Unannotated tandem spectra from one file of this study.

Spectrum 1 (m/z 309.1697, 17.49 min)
128.0588 18
129.0692 22
143.0852 57
147.0805 17
157.0968 24
175.0774 22
185.1321 100
186.1387 18
195.1182 20
203.1430 18
